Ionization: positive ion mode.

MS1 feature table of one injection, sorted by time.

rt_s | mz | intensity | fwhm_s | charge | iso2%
945 | 677.655 | 2.5e1 | 7 | - | -
945 | 539.526 | 2.5e1 | 11 | - | -
945 | 573.511 | 1.8e1 | 6 | - | -
945 | 105.955 | 1.3e1 | 5 | - | -
945 | 592.571 | 5.8e1 | 3 | 1 | -
945 | 534.501 | 4.3e1 | 13 | - | -
945 | 563.541 | 2.6e1 | 10 | - | -
945 | 700.671 | 2.2e1 | 6 | - | -
946 | 608.612 | 5.2e1 | 8 | - | -
946 | 674.641 | 3.8e1 | 7 | - | -
946 | 117.959 | 1.4e1 | 10 | - | -
946 | 636.637 | 5.4e1 | 10 | - | -
946 | 579.565 | 3.7e1 | 5 | - | -
946 | 662.644 | 3.7e1 | 6 | - | -
946 | 560.524 | 3.6e1 | 9 | - | -
946 | 440.363 | 1.4e1 | 5 | - | -
946 | 505.435 | 1.3e1 | 5 | - | -
947 | 632.601 | 5.1e1 | 18 | - | -
947 | 512.516 | 4.2e1 | 8 | - | -
947 | 619.597 | 3.0e1 | 8 | - | -
947 | 643.594 | 2.2e1 | 10 | - | -
947 | 142.986 | 2.0e1 | 5 | - | -
947 | 507.260 | 1.7e1 | 3 | - | -
947 | 655.592 | 1.5e1 | 6 | - | -
947 | 730.710 | 1.4e1 | 4 | - | -
947 | 114.019 | 1.0e1 | 9 | - | -
947 | 182.962 | 4.9e1 | 10 | - | -
947 | 574.524 | 3.9e1 | 8 | - | -
947 | 861.482 | 2.7e1 | 3 | - | -
947 | 716.668 | 1.5e1 | 4 | - | -
948 | 522.506 | 3.9e1 | 7 | - | -
948 | 601.523 | 2.1e1 | 5 | - | -
948 | 726.678 | 1.3e1 | 6 | - | -
948 | 524.515 | 5.6e1 | 8 | 1 | -
948 | 628.582 | 2.9e1 | 3 | - | -
948 | 549.502 | 2.3e1 | 5 | - | -
949 | 243.884 | 5.2e1 | 9 | - | -
949 | 646.614 | 4.7e1 | 9 | - | -
949 | 522.496 | 4.3e1 | 12 | - | -
949 | 553.550 | 3.8e1 | 6 | - | -
949 | 625.635 | 2.4e1 | 3 | - | -
949 | 518.454 | 1.7e1 | 4 | - | -
949 | 526.422 | 1.6e1 | 3 | - | -
949 | 840.511 | 9.1e0 | 3 | - | -
949 | 519.432 | 9.1e0 | 4 | - | -
949 | 682.737 | 8.1e0 | 5 | - | -
949 | 605.582 | 3.9e1 | 4 | - | -
949 | 589.540 | 3.3e1 | 9 | - | -
949 | 520.475 | 3.0e1 | 10 | - | -
949 | 509.488 | 2.7e1 | 3 | - | -
949 | 115.965 | 2.0e1 | 6 | - | -
949 | 473.328 | 1.1e1 | 7 | - | -
950 | 536.508 | 5.0e1 | 5 | - | -
950 | 588.544 | 4.7e1 | 5 | - | -
950 | 573.504 | 1.9e1 | 4 | - | -
950 | 568.566 | 5.8e1 | 3 | - | -
950 | 590.553 | 5.6e1 | 6 | - | -
950 | 636.629 | 5.1e1 | 3 | - | -
950 | 510.492 | 4.8e1 | 5 | - | -
950 | 397.213 | 4.8e1 | 4 | - | -
950 | 650.655 | 4.4e1 | 8 | - | -
950 | 525.507 | 3.0e1 | 9 | - | -
950 | 570.591 | 2.4e1 | 5 | - | -
950 | 927.239 | 2.3e1 | 5 | - | -
950 | 689.671 | 1.4e1 | 3 | - | -
951 | 658.619 | 4.0e1 | 4 | 1 | -
951 | 927.223 | 3.1e1 | 6 | - | -
951 | 673.637 | 2.2e1 | 11 | - | -
951 | 627.543 | 1.8e1 | 6 | - | -
951 | 740.701 | 1.1e1 | 8 | - | -
951 | 105.956 | 9.2e0 | 4 | - | -
951 | 513.419 | 8.1e0 | 4 | - | -
951 | 579.554 | 4.9e1 | 10 | - | -
951 | 616.580 | 4.6e1 | 5 | - | -
951 | 526.529 | 4.4e1 | 16 | - | -
951 | 593.584 | 4.3e1 | 5 | - | -
951 | 619.583 | 3.5e1 | 9 | - | -
951 | 396.229 | 2.7e1 | 4 | - | -
951 | 702.688 | 2.4e1 | 6 | - | -
951 | 284.917 | 2.3e1 | 7 | - | -
951 | 715.187 | 2.3e1 | 5 | - | -
952 | 630.581 | 4.3e1 | 16 | - | -
952 | 676.654 | 4.3e1 | 4 | - | -
952 | 633.600 | 2.7e1 | 5 | - | -
952 | 704.698 | 2.6e1 | 5 | - | -
952 | 653.664 | 2.0e1 | 4 | - | -
952 | 101.506 | 1.8e1 | 11 | - | -
952 | 143.960 | 5.3e1 | 3 | - | -
952 | 670.625 | 2.3e1 | 4 | - | -
952 | 313.240 | 2.2e1 | 5 | - | -
952 | 698.663 | 1.8e1 | 3 | - | -
952 | 102.126 | 1.2e1 | 3 | - | -
952 | 250.180 | 1.0e1 | 5 | - | -
953 | 596.610 | 4.4e1 | 5 | - | -
953 | 609.606 | 4.1e1 | 7 | - | -
953 | 676.670 | 3.8e1 | 13 | - | -
953 | 565.548 | 3.4e1 | 5 | - | -
953 | 686.660 | 2.1e1 | 4 | - | -
953 | 543.562 | 1.1e1 | 5 | - | -
953 | 524.509 | 5.0e1 | 5 | - | -
953 | 600.540 | 3.8e1 | 11 | - | -
953 | 637.644 | 3.1e1 | 11 | - | -
953 | 561.511 | 2.0e1 | 6 | - | -
953 | 746.536 | 1.0e1 | 4 | - | -
953 | 158.965 | 7.1e0 | 6 | - | -
954 | 662.655 | 4.2e1 | 4 | - | -
954 | 549.504 | 3.9e1 | 4 | - | -
954 | 617.569 | 2.8e1 | 8 | - | -
954 | 883.465 | 2.2e1 | 7 | - | -
954 | 576.545 | 5.5e1 | 8 | - | -
954 | 603.550 | 3.8e1 | 23 | - | -
954 | 862.467 | 2.1e1 | 5 | - | -
954 | 716.698 | 2.0e1 | 3 | - | -
955 | 146.983 | 3.5e1 | 17 | - | -
955 | 668.611 | 2.4e1 | 4 | - | -
955 | 602.557 | 4.6e1 | 11 | - | -
955 | 593.572 | 4.2e1 | 11 | - | -
955 | 523.503 | 2.8e1 | 7 | - | -
955 | 535.502 | 2.6e1 | 10 | - | -
955 | 284.907 | 2.0e1 | 4 | - | -
955 | 507.456 | 1.6e1 | 6 | - | -
955 | 261.136 | 1.1e1 | 6 | - | -
956 | 616.579 | 3.9e1 | 5 | - | -
956 | 688.657 | 3.1e1 | 14 | - | -
956 | 395.216 | 2.4e1 | 4 | - | -
956 | 665.646 | 2.4e1 | 4 | - | -
956 | 927.249 | 1.9e1 | 6 | - | -
956 | 524.517 | 5.3e1 | 6 | - | -
956 | 646.623 | 4.4e1 | 5 | - | -
956 | 591.561 | 4.3e1 | 8 | - | -
956 | 937.583 | 2.9e1 | 3 | - | -
956 | 694.728 | 2.3e1 | 10 | - | -
956 | 511.488 | 2.2e1 | 7 | - | -
956 | 657.610 | 2.0e1 | 4 | - | -
956 | 528.409 | 2.0e1 | 3 | - | -
956 | 707.477 | 1.3e1 | 5 | - | -
956 | 686.512 | 1.3e1 | 4 | - | -
956 | 457.335 | 1.2e1 | 7 | - | -
957 | 586.517 | 3.2e1 | 4 | - | -
957 | 555.563 | 2.8e1 | 11 | - | -
957 | 186.981 | 2.6e1 | 14 | - | -
957 | 584.601 | 2.3e1 | 5 | - | -
957 | 691.670 | 2.0e1 | 7 | - | -
957 | 932.639 | 1.7e1 | 3 | - | -
957 | 624.633 | 4.5e1 | 9 | - | -
957 | 532.479 | 2.1e1 | 3 | - | -
957 | 547.501 | 1.7e1 | 3 | - | -
957 | 455.317 | 1.7e1 | 5 | - | -
957 | 456.449 | 1.3e1 | 3 | - | -
958 | 143.960 | 5.1e1 | 28 | - | -
958 | 537.520 | 2.2e1 | 3 | - | -
958 | 582.583 | 5.3e1 | 16 | 1 | -
958 | 615.557 | 2.4e1 | 5 | - | -
959 | 565.538 | 3.6e1 | 6 | - | -
959 | 551.525 | 3.2e1 | 8 | - | -
959 | 534.493 | 3.2e1 | 6 | - | -
959 | 633.607 | 3.0e1 | 4 | - | -
959 | 498.497 | 2.8e1 | 4 | - | -
959 | 663.650 | 2.2e1 | 4 | - | -
959 | 714.658 | 1.9e1 | 4 | - | -
959 | 691.695 | 1.7e1 | 9 | - | -
959 | 394.342 | 1.6e1 | 7 | - | -
959 | 628.575 | 4.5e1 | 9 | - | -
959 | 384.347 | 2.9e1 | 4 | 1 | -
960 | 540.546 | 5.2e1 | 8 | 1 | -
960 | 581.562 | 4.4e1 | 3 | - | -
960 | 546.501 | 2.9e1 | 8 | - | -
960 | 182.190 | 2.8e1 | 12 | - | -
960 | 718.709 | 2.1e1 | 5 | - | -
960 | 102.126 | 2.0e1 | 10 | - | -
960 | 102.084 | 1.3e1 | 4 | - | -
960 | 100.960 | 1.2e1 | 8 | - | -
960 | 646.607 | 4.9e1 | 4 | - | -
960 | 937.567 | 3.8e1 | 6 | 1 | -
960 | 243.885 | 3.7e1 | 6 | - | -
960 | 560.498 | 3.3e1 | 3 | - | -
960 | 715.196 | 2.0e1 | 7 | - | -
960 | 112.087 | 2.0e1 | 13 | - | -
960 | 679.688 | 2.0e1 | 6 | - | -
960 | 101.510 | 2.0e1 | 4 | - | -
960 | 500.515 | 1.8e1 | 7 | - | -
960 | 932.595 | 1.7e1 | 4 | - | -
960 | 509.483 | 1.5e1 | 4 | - | -
960 | 862.481 | 1.3e1 | 4 | - | -
960 | 228.193 | 1.0e1 | 5 | - | -
961 | 562.527 | 5.8e1 | 17 | - | -
961 | 115.966 | 1.4e1 | 12 | - | -
961 | 650.645 | 4.9e1 | 15 | - | -
961 | 579.563 | 4.6e1 | 8 | - | -
961 | 630.597 | 3.7e1 | 3 | - | -
961 | 589.535 | 3.4e1 | 4 | - | -
961 | 445.309 | 3.1e1 | 3 | - | -
961 | 649.636 | 2.9e1 | 6 | - | -
961 | 508.489 | 2.7e1 | 6 | - | -
961 | 547.481 | 2.6e1 | 4 | - | -
962 | 577.532 | 4.1e1 | 9 | - | -
962 | 642.584 | 3.9e1 | 6 | - | -
962 | 676.663 | 3.7e1 | 9 | - | -
962 | 637.612 | 3.2e1 | 4 | - | -
962 | 556.585 | 2.5e1 | 6 | - | -
